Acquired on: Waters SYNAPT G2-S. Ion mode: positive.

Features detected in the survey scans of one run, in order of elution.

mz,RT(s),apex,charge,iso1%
529.392,1511,5.5e2,-,-
469.233,1511,5.4e2,1,32
594.220,1511,4.5e2,-,-
195.029,1511,4.4e2,-,-
642.513,1512,6.5e2,-,-
179.001,1512,5.0e2,-,-
397.162,1513,1.0e3,-,-
612.323,1513,7.2e2,-,-
762.391,1514,4.4e2,-,-
716.334,1514,6.5e2,-,-
754.325,1514,6.1e2,-,-
771.291,1514,4.9e2,-,-
889.232,1514,4.6e2,-,-
1046.380,1514,6.0e2,-,-
811.340,1514,5.9e2,-,-
334.341,1514,5.4e2,-,-
465.378,1514,4.9e2,-,-
1029.446,1514,4.6e2,-,-
846.611,1514,4.5e2,-,-
514.534,1514,9.2e2,-,-
380.330,1514,5.0e2,-,-
612.503,1515,6.5e2,-,-
909.335,1515,5.8e2,-,-
927.450,1515,5.5e2,-,-
775.305,1515,5.6e2,-,-
876.665,1517,4.9e2,-,-
832.271,1517,4.3e2,-,-
773.298,1517,9.1e2,-,-
102.091,1517,6.0e2,-,-
920.688,1517,5.6e2,1,52
333.300,1517,4.9e2,-,-
577.239,1517,4.9e2,-,-
167.019,1517,4.5e2,-,-
438.378,1517,7.6e2,-,-
843.583,1517,6.1e2,-,-
1028.454,1517,5.2e2,-,-
613.235,1517,4.7e2,-,-
443.338,1517,4.5e2,-,-
967.487,1518,6.5e2,-,-
818.407,1518,5.5e2,-,-
538.244,1518,5.3e2,-,-
182.190,1518,5.3e2,-,-
493.349,1518,4.9e2,-,-
1089.402,1519,5.3e2,1,57
1027.445,1519,8.3e2,-,-
815.292,1519,4.3e2,-,-
279.093,1519,6.9e2,-,-
88.076,1519,6.4e2,-,-
754.327,1519,5.4e2,-,-
709.233,1519,5.1e2,-,-
598.487,1519,9.6e2,-,-
968.477,1519,8.6e2,-,-
297.079,1519,5.3e2,-,-
256.264,1520,7.9e2,-,-
493.354,1520,6.7e2,-,-
350.254,1520,5.6e2,-,-
179.001,1520,5.1e2,-,-
192.980,1520,5.1e2,-,-
1046.386,1520,6.6e2,-,-
750.369,1520,6.5e2,-,-
402.357,1521,9.2e2,1,30
967.470,1521,8.7e2,-,-
911.327,1521,7.8e2,-,-
852.365,1521,7.6e2,-,-
762.384,1521,6.6e2,-,-
867.373,1521,5.2e2,-,-
774.301,1521,7.1e2,1,60
433.169,1521,4.7e2,-,-
792.396,1521,8.9e2,1,35
653.187,1521,4.5e2,-,-
774.310,1521,4.3e2,-,-
613.235,1521,4.2e2,-,-
730.358,1521,8.2e2,-,-
1047.389,1521,6.8e2,1,62
1090.413,1521,5.0e2,1,52
1029.447,1521,4.3e2,-,-
1138.839,1522,4.3e2,-,-
749.370,1522,9.3e2,-,-
811.335,1522,5.8e2,-,-
818.414,1522,5.1e2,-,-
1027.443,1523,6.8e2,1,101
716.326,1523,5.8e2,-,-
763.381,1523,4.6e2,-,-
656.533,1523,4.5e2,-,-
1089.411,1523,9.3e2,-,-
554.461,1523,7.8e2,-,-
731.361,1523,5.5e2,1,49
986.418,1523,4.8e2,-,-
814.292,1523,4.3e2,-,-
843.586,1525,8.7e2,-,-
613.227,1525,7.6e2,1,43
654.343,1525,7.1e2,-,-
613.315,1525,5.4e2,-,-
790.323,1525,5.3e2,-,-
1027.457,1525,5.2e2,-,-
852.370,1525,5.1e2,-,-
214.253,1525,5.0e2,-,-
832.426,1525,4.9e2,1,53
209.012,1525,4.3e2,-,-
889.234,1525,4.3e2,-,-
